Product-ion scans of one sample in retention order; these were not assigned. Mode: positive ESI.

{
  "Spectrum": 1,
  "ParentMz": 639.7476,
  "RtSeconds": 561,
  "mz": [639.7455, 637.1831, 175.1291, 117.0890, 389.2404, 331.2032, 177.1094, 447.2829, 349.1718, 87.0415, 637.4430, 305.1504, 454.2677, 374.2082, 605.3863, 380.2408, 637.6754, 157.1219],
  "intensity": [100, 5, 4, 3, 3, 3, 3, 3, 3, 3, 3, 3, 2, 2, 2, 2, 2, 2]
}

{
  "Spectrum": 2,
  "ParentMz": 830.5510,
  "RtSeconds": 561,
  "mz": [830.5495, 117.0874, 175.1329, 593.3768, 186.1215, 810.1735, 389.2431, 717.8081, 827.5153, 505.3312, 263.1795, 419.2524, 157.1010, 331.2043, 491.3076, 487.3111, 233.1703, 771.8301],
  "intensity": [100, 3, 2, 2, 2, 2, 2, 1, 1, 1, 1, 1, 1, 1, 1, 1, 1, 1]
}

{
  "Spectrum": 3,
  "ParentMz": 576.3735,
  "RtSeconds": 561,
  "mz": [576.3712, 333.1897, 87.0422, 175.0874, 108.0832, 233.1707, 446.7803, 389.2417, 375.1923, 133.0865, 405.2446, 103.0375, 447.2852, 117.0883, 417.7612, 398.0059, 395.2504, 563.3662],
  "intensity": [100, 13, 13, 12, 12, 12, 12, 11, 11, 11, 10, 10, 10, 10, 10, 9, 8, 8]
}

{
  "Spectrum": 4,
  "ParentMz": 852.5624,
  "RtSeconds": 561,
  "mz": [852.5638, 433.2291, 405.2391, 795.5075, 849.5404, 521.3074, 796.1704, 695.4357, 810.8414, 561.3456, 795.5262, 175.1315, 796.5302, 491.2717, 579.3602, 723.4357, 848.8798, 431.7690],
  "intensity": [100, 5, 4, 4, 3, 3, 3, 3, 3, 3, 3, 3, 2, 2, 2, 2, 2, 2]
}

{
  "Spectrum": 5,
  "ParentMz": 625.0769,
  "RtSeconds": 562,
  "mz": [625.0748, 622.0242, 623.0294, 371.2393, 403.2466, 117.0903, 623.3692, 563.3672, 505.3256, 175.1311, 389.2489, 233.1697, 540.0015, 255.1545, 405.2401, 319.1733, 417.2581, 447.2859],
  "intensity": [100, 23, 14, 4, 4, 4, 4, 4, 4, 4, 3, 3, 3, 3, 3, 3, 3, 3]
}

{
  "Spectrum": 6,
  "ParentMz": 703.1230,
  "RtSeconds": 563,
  "mz": [703.1221, 700.4401, 117.0908, 654.4301, 432.2626, 157.1208, 700.7607, 388.2415, 349.1825, 609.3828, 381.2296, 454.2719, 449.2681, 374.2304, 373.2265, 405.2478, 419.2599, 452.2497],
  "intensity": [100, 4, 4, 3, 3, 3, 3, 2, 2, 2, 2, 2, 2, 2, 2, 2, 2, 2]
}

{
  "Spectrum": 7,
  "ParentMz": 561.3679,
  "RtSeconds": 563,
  "mz": [561.3641, 559.3653, 499.7840, 389.2449, 557.8799, 117.0906, 461.7733, 395.2394, 172.1131, 368.1974, 447.2904, 552.3063, 450.1805, 524.8584, 140.0772, 243.0916, 296.2448, 411.2360],
  "intensity": [100, 18, 12, 11, 11, 10, 10, 10, 9, 9, 9, 8, 8, 8, 8, 8, 8, 7]
}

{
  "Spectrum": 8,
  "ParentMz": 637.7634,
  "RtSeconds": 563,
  "mz": [133.0831, 447.2934, 117.0904, 389.2466, 635.0746, 563.3716, 634.7366, 425.2537, 634.4042, 305.1559, 233.1746, 380.2406, 175.1290, 429.2775, 602.8847, 505.3264, 477.2596, 465.2716],
  "intensity": [100, 99, 91, 85, 84, 83, 74, 70, 68, 63, 59, 56, 54, 53, 49, 49, 48, 46]
}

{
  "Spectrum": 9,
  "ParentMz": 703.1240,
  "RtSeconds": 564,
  "mz": [703.1241, 361.2234, 648.1081, 700.0956, 377.2097, 701.1083, 417.2590, 157.1198, 396.2345, 700.4376, 700.7645, 382.2071, 177.1125, 435.2475, 89.0637, 133.0851, 375.2335, 477.3017],
  "intensity": [100, 3, 2, 2, 2, 2, 2, 2, 2, 2, 2, 2, 2, 2, 2, 2, 2, 2]
}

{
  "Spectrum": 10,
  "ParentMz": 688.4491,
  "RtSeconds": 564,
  "mz": [688.4484, 685.4293, 447.2936, 117.0910, 468.7952, 115.0725, 686.0867, 175.1307, 507.3100, 640.4150, 87.0399, 672.2006, 405.2441, 133.0857, 523.3221, 684.9612, 144.0758, 653.3939],
  "intensity": [100, 4, 3, 3, 3, 3, 3, 2, 2, 2, 2, 2, 2, 2, 2, 2, 2, 2]
}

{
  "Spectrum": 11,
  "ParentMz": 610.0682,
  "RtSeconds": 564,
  "mz": [610.0653, 117.0901, 389.2446, 521.3130, 410.2483, 435.2499, 461.2784, 108.0861, 261.1282, 377.2125, 375.2273, 391.2262, 137.1063, 417.2581, 425.2704, 447.2848, 331.2151, 361.2102],
  "intensity": [100, 5, 5, 4, 4, 4, 4, 4, 4, 4, 4, 4, 4, 3, 3, 3, 3, 3]
}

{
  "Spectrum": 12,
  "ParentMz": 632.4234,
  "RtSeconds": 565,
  "mz": [389.2477, 629.7415, 373.2254, 622.4149, 447.2915, 175.1320, 610.0641, 363.1974, 425.2580, 115.0739, 396.2338, 479.2843, 629.4072, 409.2636, 454.2742, 610.3997, 512.3207, 215.1446],
  "intensity": [100, 84, 81, 76, 73, 69, 66, 61, 60, 57, 55, 55, 53, 52, 52, 51, 49, 46]
}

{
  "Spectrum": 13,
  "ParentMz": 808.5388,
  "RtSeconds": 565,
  "mz": [808.5410, 505.3244, 375.2282, 389.2415, 447.2847, 491.3097, 186.1180, 175.1281, 607.3890, 233.1720, 806.5497, 563.3682, 766.4971, 703.1052, 804.8292, 806.1768, 215.1478, 506.3157],
  "intensity": [100, 3, 2, 1, 1, 1, 1, 1, 1, 1, 1, 1, 1, 1, 1, 1, 1, 1]
}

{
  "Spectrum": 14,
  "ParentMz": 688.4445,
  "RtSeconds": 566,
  "mz": [688.4434, 133.0849, 175.1300, 685.7584, 117.0897, 579.3605, 419.2541, 685.4202, 679.4362, 417.2553, 519.3204, 505.7971, 373.2094, 347.1993, 673.9608, 593.3750, 595.3492, 388.2400],
  "intensity": [100, 3, 3, 2, 2, 2, 2, 2, 2, 2, 2, 2, 2, 2, 2, 2, 2, 2]
}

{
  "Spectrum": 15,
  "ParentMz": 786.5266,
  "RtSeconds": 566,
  "mz": [786.5265, 117.0885, 389.2398, 621.4097, 175.1283, 506.3361, 505.3276, 563.3709, 737.4846, 233.1719, 564.3741, 108.0828, 766.1459, 679.4520, 390.2473, 429.2745, 782.5045, 447.2903],
  "intensity": [100, 3, 3, 2, 2, 2, 2, 2, 1, 1, 1, 1, 1, 1, 1, 1, 1, 1]
}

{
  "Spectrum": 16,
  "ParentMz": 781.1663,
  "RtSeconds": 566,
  "mz": [781.1669, 117.0898, 389.2399, 737.4907, 779.5087, 447.2795, 175.1296, 563.3668, 157.1190, 505.3233, 621.4062, 727.1289, 186.1215, 144.0758, 484.7942, 679.4522, 778.5205, 726.7972],
  "intensity": [100, 7, 6, 5, 5, 4, 4, 4, 4, 4, 3, 3, 3, 3, 3, 3, 3, 3]
}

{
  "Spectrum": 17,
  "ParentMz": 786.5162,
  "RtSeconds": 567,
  "mz": [786.5169, 117.0876, 679.4380, 505.3185, 389.2380, 175.1257, 233.1651, 447.2793, 766.4814, 732.1271, 563.3581, 766.1470, 87.0402, 621.3973, 726.4611, 737.4820, 157.0990, 738.4764],
  "intensity": [100, 3, 2, 2, 2, 2, 2, 2, 2, 2, 2, 1, 1, 1, 1, 1, 1, 1]
}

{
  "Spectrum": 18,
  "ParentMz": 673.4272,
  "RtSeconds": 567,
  "mz": [673.4247, 671.9136, 349.1777, 117.0867, 99.0791, 449.2608, 670.7354, 381.2221, 477.2873, 391.2148, 115.0726, 419.2489, 482.2878, 410.2433, 439.2634, 431.2471, 586.3396, 375.2180],
  "intensity": [100, 4, 3, 3, 3, 3, 3, 3, 3, 3, 3, 2, 2, 2, 2, 2, 2, 2]
}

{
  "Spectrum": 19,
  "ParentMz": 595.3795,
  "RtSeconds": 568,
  "mz": [595.3790, 447.2836, 389.2356, 505.3201, 117.0881, 191.1236, 429.2716, 433.2620, 313.1909, 347.1850, 463.2720, 533.3298, 591.8580, 446.2716, 569.8502, 593.6905, 108.0820, 380.2349],
  "intensity": [100, 6, 5, 4, 3, 3, 3, 3, 2, 2, 2, 2, 2, 2, 2, 2, 2, 2]
}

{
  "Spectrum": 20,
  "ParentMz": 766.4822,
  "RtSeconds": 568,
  "mz": [766.4822, 117.0875, 144.0740, 233.1660, 175.1275, 115.0715, 166.0876, 498.3054, 707.4538, 718.7801, 579.3543, 403.2333, 345.1952, 87.0402, 157.1184, 725.4521, 712.1027, 440.2628],
  "intensity": [100, 5, 4, 4, 3, 3, 3, 3, 3, 3, 2, 2, 2, 2, 2, 2, 2, 2]
}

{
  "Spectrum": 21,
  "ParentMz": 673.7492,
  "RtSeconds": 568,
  "mz": [673.7491, 447.2672, 672.1508, 99.0757, 551.3082, 637.3809, 133.0784, 446.2543, 511.3126, 117.0871, 373.2135, 671.0593, 563.3513, 653.3716, 233.1643, 349.1688, 409.2323, 445.2641],
  "intensity": [100, 2, 2, 2, 2, 2, 2, 2, 2, 2, 2, 2, 2, 2, 1, 1, 1, 1]
}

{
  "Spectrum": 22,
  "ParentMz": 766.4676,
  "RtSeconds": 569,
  "mz": [766.4675, 117.0855, 175.1245, 133.0799, 425.2397, 712.4327, 643.8876, 742.4499, 329.1761, 233.1646, 520.2997, 403.2213, 157.1154, 711.4501, 197.1022, 99.0732, 461.2708, 542.8066],
  "intensity": [100, 5, 4, 3, 3, 3, 3, 2, 2, 2, 2, 2, 2, 2, 2, 2, 2, 2]
}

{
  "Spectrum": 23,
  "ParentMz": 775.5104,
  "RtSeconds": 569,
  "mz": [389.2333, 447.2708, 505.3098, 175.1237, 117.0854, 563.3491, 621.3857, 679.4260, 737.4592, 186.1157, 448.2767, 751.4585, 313.1839, 331.1951, 157.1167, 622.3868, 177.1074, 680.4370],
  "intensity": [100, 89, 70, 68, 66, 62, 58, 50, 42, 34, 27, 27, 26, 26, 24, 24, 23, 22]
}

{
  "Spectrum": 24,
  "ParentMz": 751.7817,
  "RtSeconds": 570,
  "mz": [751.7826, 749.4427, 188.0878, 703.0840, 117.0828, 177.0993, 144.0669, 361.1833, 175.1239, 418.2261, 363.1756, 454.2634, 389.2112, 697.4099, 698.3942, 446.2606, 520.2871, 556.8173],
  "intensity": [100, 4, 3, 2, 2, 2, 2, 2, 2, 2, 2, 2, 2, 2, 2, 2, 2, 2]
}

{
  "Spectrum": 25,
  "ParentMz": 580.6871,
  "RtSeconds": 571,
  "mz": [580.6834, 389.2296, 447.2686, 117.0837, 233.1606, 395.7375, 424.7547, 405.2167, 505.3095, 564.3441, 175.1195, 87.0372, 432.7562, 511.8087, 395.2221, 478.2655, 569.8411, 289.1493],
  "intensity": [100, 5, 5, 4, 4, 3, 3, 3, 3, 3, 3, 3, 3, 3, 3, 3, 2, 2]
}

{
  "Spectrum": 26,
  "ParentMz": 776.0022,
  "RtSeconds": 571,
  "mz": [447.2654, 389.2275, 117.0836, 175.1231, 563.3411, 505.3017, 621.3788, 186.1121, 751.7870, 679.4180, 737.4578, 331.1894, 738.4661, 751.4450, 390.2306, 503.2905, 233.1640, 157.1125],
  "intensity": [100, 96, 96, 79, 74, 71, 64, 53, 49, 40, 40, 35, 34, 33, 32, 31, 29, 29]
}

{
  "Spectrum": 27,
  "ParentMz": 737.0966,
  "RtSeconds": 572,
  "mz": [737.0967, 349.1609, 133.0744, 117.0813, 734.0751, 688.3896, 421.2000, 667.3732, 433.2404, 534.2917, 389.2055, 461.2562, 374.2004, 463.2481, 173.0883, 657.3809, 359.1861, 361.1884],
  "intensity": [100, 3, 3, 2, 2, 2, 2, 2, 2, 2, 2, 2, 2, 2, 2, 2, 2, 2]
}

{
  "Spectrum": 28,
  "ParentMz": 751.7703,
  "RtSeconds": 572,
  "mz": [751.7718, 749.4453, 133.0745, 89.0565, 731.4208, 697.3982, 157.1067, 519.2833, 87.0390, 638.3686, 710.4154, 426.2153, 569.8086, 347.1732, 727.4435, 448.2605, 578.3243, 707.7368],
  "intensity": [100, 5, 3, 2, 2, 2, 2, 2, 2, 2, 2, 2, 2, 2, 2, 2, 2, 2]
}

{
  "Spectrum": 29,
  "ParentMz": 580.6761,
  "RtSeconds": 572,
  "mz": [580.6765, 117.0828, 99.0733, 389.2219, 447.2603, 487.2826, 513.2753, 361.1916, 405.2084, 429.2546, 496.2791, 255.1353, 90.9709, 448.2540, 262.8448, 491.2810, 505.2897, 115.0697],
  "intensity": [100, 6, 5, 4, 4, 3, 3, 3, 3, 3, 3, 2, 2, 2, 2, 2, 2, 2]
}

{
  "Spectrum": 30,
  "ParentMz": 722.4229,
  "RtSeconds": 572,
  "mz": [722.4225, 674.0571, 133.0753, 177.0971, 117.0814, 719.7388, 405.2081, 673.4102, 565.3045, 720.7718, 417.2318, 417.7324, 449.2350, 673.7386, 115.0682, 403.2126, 425.7356, 505.2907],
  "intensity": [100, 3, 3, 3, 2, 2, 2, 2, 2, 2, 2, 2, 2, 2, 2, 2, 2, 2]
}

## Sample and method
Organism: Mus musculus
MS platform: maXis
Study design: Fecal metabolomics of young male mice given human milk oligosaccharides or related oligosaccharides (2FL, 3SL, 6SL, GOS, pooled HMO) in drinking water. Feces were sampled before, during and after treatment to follow the metabolic effect over time.
Material: feces
Time: d0 pre treatment
Treatment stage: Pre-treatment
Method: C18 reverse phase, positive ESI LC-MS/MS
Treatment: GOS in drinking water
Tags: Metabolomics
Repository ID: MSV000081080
